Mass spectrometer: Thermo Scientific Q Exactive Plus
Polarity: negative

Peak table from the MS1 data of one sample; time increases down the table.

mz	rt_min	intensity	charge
89.0245	0.12	7.1e5	-
89.0245	0.25	6.5e5	-
88.0040	0.36	1.1e5	-
117.0193	0.43	1.2e5	-
89.0245	0.48	6.6e5	-
96.9696	0.51	2.0e5	-
129.0557	0.60	1.1e5	-
96.9695	0.60	1.8e5	-
565.3586	0.63	7.0e5	2
175.9687	0.63	4.4e5	-
191.9464	0.63	1.6e5	-
275.9062	0.63	1.2e5	-
646.6354	0.63	1.1e5	-
560.8560	0.64	8.1e5	-
588.9033	0.64	5.5e5	-
730.8807	0.64	4.9e5	-
729.8810	0.64	4.8e5	-
587.9064	0.64	4.7e5	-
589.9037	0.64	3.5e5	-
568.8623	0.64	2.5e5	-
262.9302	0.64	1.6e5	-
156.9631	0.64	1.6e5	-
419.9079	0.64	8.6e4	-
473.9258	0.66	8.5e5	-
745.8589	0.66	7.7e5	-
746.8578	0.66	7.6e5	1
615.9009	0.66	6.8e5	-
586.9053	0.66	6.2e5	-
744.8581	0.66	6.2e5	-
358.9446	0.66	4.7e5	1
860.8881	0.66	4.1e5	1
158.9717	0.66	3.9e5	-
859.8892	0.66	3.7e5	-
158.9731	0.66	3.6e5	-
858.8873	0.66	2.7e5	-
680.8787	0.66	2.6e5	2
564.1092	0.66	2.5e5	-
748.8778	0.66	2.4e5	-
738.3687	0.66	2.1e5	2
860.3875	0.66	1.7e5	-
861.3870	0.66	1.6e5	-
130.9653	0.66	1.2e5	-
158.9133	0.66	1.0e5	-
614.4570	0.67	6.3e5	-
624.1318	0.67	4.1e5	3
874.8667	0.67	3.8e5	2
688.8678	0.67	3.6e5	2
931.2246	0.67	3.5e5	-
97.4391	0.67	3.4e5	-
810.8601	0.67	3.2e5	2
876.3668	0.67	2.5e5	-
867.8772	0.67	2.4e5	2
688.3676	0.67	2.0e5	-
998.3238	0.67	2.0e5	-
991.3376	0.67	1.9e5	2
721.8247	0.67	1.7e5	-
1104.7970	0.67	1.7e5	-
925.3707	0.67	1.6e5	2
802.3722	0.67	1.6e5	2
989.8337	0.67	1.6e5	-
556.8764	0.67	1.2e5	-
178.9491	0.68	8.4e5	-
738.1459	0.68	8.4e5	-
520.8913	0.68	8.0e5	1
892.8454	0.68	6.5e5	-
792.8143	0.68	6.5e5	-
115.9894	0.68	6.5e5	-
704.8452	0.68	6.0e5	2
536.8676	0.68	5.7e5	-
876.8663	0.68	5.7e5	2
422.8867	0.68	5.6e5	-
634.8373	0.68	5.6e5	-
696.8560	0.68	5.2e5	2
875.8673	0.68	5.1e5	-
891.8460	0.68	4.5e5	-
753.8688	0.68	4.4e5	2
890.8451	0.68	4.2e5	-
990.8348	0.68	4.1e5	1
639.8663	0.68	4.1e5	2
308.9070	0.68	3.6e5	-
1006.8139	0.68	3.4e5	1
746.3582	0.68	3.3e5	1
762.3580	0.68	3.2e5	-
827.3385	0.68	3.2e5	-
818.8495	0.68	3.0e5	2
1005.8143	0.68	3.0e5	-
118.9663	0.68	2.9e5	-
86.9937	0.68	2.8e5	-
102.9887	0.68	2.8e5	-
506.8770	0.68	2.7e5	-
753.3697	0.68	2.7e5	-
695.8564	0.68	2.6e5	2
763.3580	0.68	2.6e5	-
606.8789	0.68	2.5e5	-
706.3447	0.68	2.5e5	-
761.3581	0.68	2.5e5	-
906.8231	0.68	2.4e5	-
933.3611	0.68	2.3e5	2
632.3769	0.68	2.1e5	-
638.8663	0.68	1.9e5	2
732.8379	0.68	1.8e5	-
1120.7746	0.68	1.6e5	-
716.8620	0.68	1.5e5	-
294.9270	0.68	1.5e5	-
734.8388	0.68	1.4e5	-
646.1340	0.68	1.4e5	-
810.3603	0.68	1.4e5	-
162.9804	0.68	1.1e5	-
880.7595	0.68	1.1e5	-
734.6704	0.71	4.2e5	-
164.9476	0.72	8.4e5	-
155.0657	0.72	5.3e5	-
508.8715	0.72	3.6e5	-
718.1557	0.72	2.2e5	-
180.9217	0.73	7.6e5	-
244.9383	0.73	6.8e5	-
248.9606	0.73	4.6e5	-
1051.3066	0.75	2.4e5	-
239.0167	0.75	2.3e5	-
317.1468	0.75	2.3e5	-
267.9536	0.76	6.9e5	-
272.0872	0.76	5.2e5	-
131.0463	0.76	3.3e5	-
334.1258	0.76	2.8e5	-
317.0544	0.76	2.7e5	-
169.9931	0.76	2.2e5	-
114.0196	0.77	8.3e5	-
182.0130	0.77	7.6e5	-
175.0724	0.77	7.2e5	-
281.9691	0.77	7.1e5	-
253.0566	0.77	6.8e5	-
108.9018	0.77	5.9e5	-
232.0469	0.77	5.7e5	-
226.0391	0.77	5.4e5	-
110.8989	0.77	5.1e5	-
293.0300	0.77	5.0e5	-
150.9706	0.77	4.0e5	-
189.0517	0.77	3.9e5	-
146.0524	0.77	3.9e5	-
253.0500	0.77	3.4e5	-
303.0603	0.77	3.3e5	-
272.0558	0.77	3.3e5	-
310.0782	0.77	2.6e5	-
157.0618	0.77	2.6e5	-
186.0520	0.77	2.5e5	-
355.0886	0.77	2.5e5	-
251.1150	0.77	2.4e5	-
162.0772	0.77	2.3e5	-
369.0672	0.77	2.0e5	-
217.0479	0.79	7.3e5	-
272.0445	0.79	6.8e5	-
170.9770	0.79	6.8e5	-
294.0264	0.79	6.8e5	-
312.0939	0.79	5.3e5	-
260.9146	0.79	5.2e5	-
233.0780	0.79	4.9e5	-
628.1755	0.79	4.8e5	-
164.0388	0.79	4.1e5	-
250.0933	0.79	3.9e5	-
356.0060	0.79	3.4e5	-
214.0210	0.79	3.4e5	-
286.0604	0.79	3.0e5	-
260.0887	0.79	2.8e5	-
237.0187	0.79	2.7e5	-
219.0987	0.79	2.4e5	-
152.9955	0.79	2.2e5	-
421.0655	0.79	2.1e5	-
81.9530	0.79	1.8e5	-
155.0461	0.79	1.4e5	-
143.0349	0.80	8.4e5	-
173.0567	0.80	8.2e5	-
138.9707	0.80	7.3e5	-
88.9880	0.80	7.2e5	-
203.0675	0.80	6.9e5	-
213.0537	0.80	6.4e5	-
264.0725	0.80	6.3e5	-
175.0472	0.80	5.9e5	-
516.2043	0.80	5.4e5	-
199.9693	0.80	4.8e5	-
239.0773	0.80	4.6e5	-
189.0881	0.80	4.2e5	-
247.0403	0.80	3.9e5	-
209.0302	0.80	3.8e5	-
227.0232	0.80	3.3e5	-
230.0071	0.80	3.1e5	-
214.0335	0.80	2.7e5	-
318.1307	0.80	2.5e5	-
261.0727	0.80	2.2e5	-
240.0185	0.80	2.0e5	-
131.0349	0.81	8.2e5	-
617.7930	0.81	7.7e5	3
187.0193	0.81	6.6e5	-
80.9650	0.81	5.9e5	-
160.0615	0.81	5.6e5	-
140.9862	0.81	4.9e5	-
460.1675	0.81	3.3e5	-
177.0769	0.81	1.2e5	-
158.0822	0.82	8.0e5	-
217.0830	0.82	6.3e5	-
337.0779	0.82	6.0e5	-
237.0615	0.82	5.5e5	-
311.0984	0.82	4.7e5	-
144.0665	0.82	3.4e5	-
162.0408	0.82	3.0e5	-
100.0403	0.82	1.8e5	-
244.0938	0.84	8.3e5	-
163.0612	0.84	8.2e5	-
221.0666	0.84	8.1e5	-
240.0548	0.84	7.7e5	-
234.0620	0.84	7.3e5	-
187.1088	0.84	6.9e5	-
168.0142	0.84	6.6e5	-
163.0248	0.84	6.3e5	-
204.0513	0.84	6.3e5	-
261.1091	0.84	6.0e5	-
184.0615	0.84	5.9e5	-
622.4656	0.84	5.6e5	3
318.0506	0.84	5.3e5	-
287.1248	0.84	5.2e5	-
171.0775	0.84	5.0e5	-
170.0822	0.84	4.7e5	-
369.1043	0.84	4.5e5	-
85.0294	0.84	4.4e5	-
214.0831	0.84	4.4e5	-
206.0670	0.84	4.3e5	-
305.1354	0.84	4.3e5	-
236.0776	0.84	4.0e5	-
327.0936	0.84	3.9e5	-
323.0985	0.84	3.7e5	-
190.0357	0.84	3.7e5	-
169.0176	0.84	3.6e5	-
357.1041	0.84	3.6e5	-
262.0931	0.84	3.6e5	-
190.0722	0.84	3.5e5	-
371.1198	0.84	3.4e5	-
473.1514	0.84	3.3e5	-
254.0341	0.84	3.0e5	-
215.0674	0.84	2.9e5	-
201.0517	0.84	2.9e5	-
281.0877	0.84	2.9e5	-
253.0928	0.84	2.9e5	-
289.1406	0.84	2.8e5	-
248.0775	0.84	2.7e5	-
265.0564	0.84	2.7e5	-
231.0621	0.84	2.7e5	-
339.0932	0.84	2.6e5	-
319.1146	0.84	2.5e5	-
221.0303	0.84	2.4e5	-
280.1038	0.84	2.1e5	-
222.0983	0.84	1.4e5	-
227.0672	0.85	7.3e5	-
277.0246	0.85	6.9e5	-
218.0670	0.85	6.9e5	-
189.0405	0.85	6.8e5	-
114.0559	0.85	6.6e5	-
249.0616	0.85	6.6e5	-
418.1021	0.85	6.4e5	-
246.0619	0.85	6.3e5	-
181.0706	0.85	6.0e5	-
204.0877	0.85	6.0e5	-
232.0462	0.85	5.9e5	-
741.1762	0.85	5.7e5	2
174.0773	0.85	5.5e5	-
321.0838	0.85	5.4e5	-
159.0298	0.85	5.4e5	-
245.0778	0.85	5.3e5	-
173.0931	0.85	5.2e5	-
230.0669	0.85	4.9e5	-
232.0826	0.85	4.5e5	-
501.1826	0.85	4.1e5	-
196.0613	0.85	4.1e5	-
257.0781	0.85	3.6e5	-
231.0986	0.85	3.6e5	-
185.0568	0.85	3.5e5	-
145.0506	0.85	3.4e5	-
190.0181	0.85	3.4e5	-
142.0508	0.85	3.3e5	-
215.0561	0.85	3.3e5	-
233.0666	0.85	3.1e5	-
274.0933	0.85	3.1e5	-
396.1149	0.85	3.0e5	-
289.0683	0.85	2.9e5	-
258.0982	0.85	2.9e5	-
204.0336	0.85	2.8e5	-
272.0777	0.85	2.6e5	-
130.0509	0.85	2.4e5	-
303.1198	0.85	2.4e5	-
264.0548	0.85	2.4e5	-
262.0569	0.85	2.3e5	-
316.1144	0.85	2.3e5	-
275.0775	0.85	2.3e5	-
278.0881	0.85	2.2e5	-
181.0176	0.85	2.2e5	-
301.1044	0.85	2.2e5	-
255.0372	0.85	2.0e5	-
300.1199	0.85	2.0e5	-
579.1227	0.85	1.6e5	-
265.0932	0.85	1.2e5	-
174.9561	0.88	8.5e5	-
87.0086	0.88	7.8e5	-
185.0455	0.88	5.6e5	-
277.1194	0.88	1.2e5	-
157.0142	0.89	8.0e5	-
287.0884	0.89	6.8e5	-
241.0830	0.89	3.9e5	-
208.0615	0.89	3.1e5	-
133.0506	0.89	2.8e5	-
244.0671	0.89	2.1e5	-
253.1307	0.89	2.1e5	-
270.0476	0.89	1.3e5	-
162.0488	0.89	7.3e4	-
184.9942	0.90	8.3e5	-
210.0407	0.90	8.2e5	-
187.0248	0.90	3.9e5	-
200.9717	0.90	3.7e5	-
229.0354	0.90	2.9e5	-
147.0663	0.90	2.8e5	-
270.0619	0.90	1.8e5	-
186.9917	0.90	1.7e5	-
246.0441	0.90	1.7e5	-
91.0037	0.90	1.6e5	-
92.0505	0.90	1.6e5	-
211.0725	0.90	1.6e5	-
328.0439	0.90	1.5e5	-
180.0302	0.90	1.4e5	-
280.9737	0.90	1.4e5	-
467.1403	0.90	8.0e4	-
459.1354	0.91	7.7e5	1
338.1093	0.91	6.6e5	1
179.0020	0.91	5.2e5	-
297.0826	0.91	4.4e5	-
269.0527	0.91	3.9e5	-
303.0208	0.91	3.9e5	-
318.9982	0.91	3.5e5	-
122.0245	0.91	3.1e5	-
328.0673	0.91	3.0e5	-
302.0280	0.91	2.3e5	-
345.0939	0.91	2.0e5	-
259.0458	0.91	1.9e5	-
412.9980	0.91	1.5e5	-
286.0545	0.91	1.4e5	-
728.1614	0.91	1.4e5	-
245.0301	0.91	1.1e5	-
613.7887	0.91	9.5e4	-
236.0492	0.91	8.6e4	-
190.9519	0.91	7.9e4	-
359.1095	0.93	5.4e5	-
288.9967	0.93	4.8e5	-
117.3324	0.93	2.4e5	-
294.9710	0.93	2.4e5	-
312.0574	0.93	2.2e5	-
394.1714	0.93	2.1e5	-
286.0420	0.93	1.8e5	-
441.1245	0.93	1.5e5	-
170.0459	0.93	1.4e5	-
354.9825	0.93	1.4e5	-
361.0888	0.93	1.4e5	-
279.9898	0.93	1.2e5	-
302.0883	0.93	1.1e5	-
310.9489	0.93	9.7e4	-
292.1147	0.93	8.8e4	-
346.1617	0.93	8.7e4	-
443.1410	0.93	8.7e4	-
156.9992	0.93	8.1e4	-
125.0354	0.94	5.9e5	-
188.0928	0.94	5.9e5	-
252.9426	0.94	2.7e5	-
97.4398	0.94	2.1e5	-
278.1245	0.94	1.6e5	-
413.0101	0.94	1.2e5	-
278.9972	0.94	1.1e5	-
621.1876	0.94	1.0e5	-
303.0124	0.94	8.8e4	-
573.2027	0.94	8.6e4	-
310.0414	0.94	7.7e4	-
258.9860	0.94	7.4e4	-
345.9683	0.95	1.7e5	-
304.0786	0.95	1.3e5	-
277.0862	0.95	1.3e5	-
116.9784	0.97	6.9e5	-
117.0125	0.97	5.0e5	-
116.7065	0.97	2.3e5	-
619.7925	0.97	1.1e5	-
120.0266	0.97	9.6e4	-
273.9475	0.97	8.1e4	-
257.9473	0.98	1.2e5	-
201.0405	0.99	3.4e5	-
153.0323	0.99	1.3e5	-
288.9653	1.00	5.3e5	-
296.9732	1.00	2.5e5	-
565.1077	1.00	1.9e5	-
565.3585	1.00	1.4e5	2
287.9572	1.01	3.3e5	-
217.9708	1.01	1.4e5	-
320.0109	1.01	7.4e4	-
619.4597	1.02	1.3e5	-
259.1298	1.02	1.1e5	-
207.0874	1.02	8.3e4	-
165.0749	1.02	7.9e4	-
116.9286	1.02	3.3e5	-
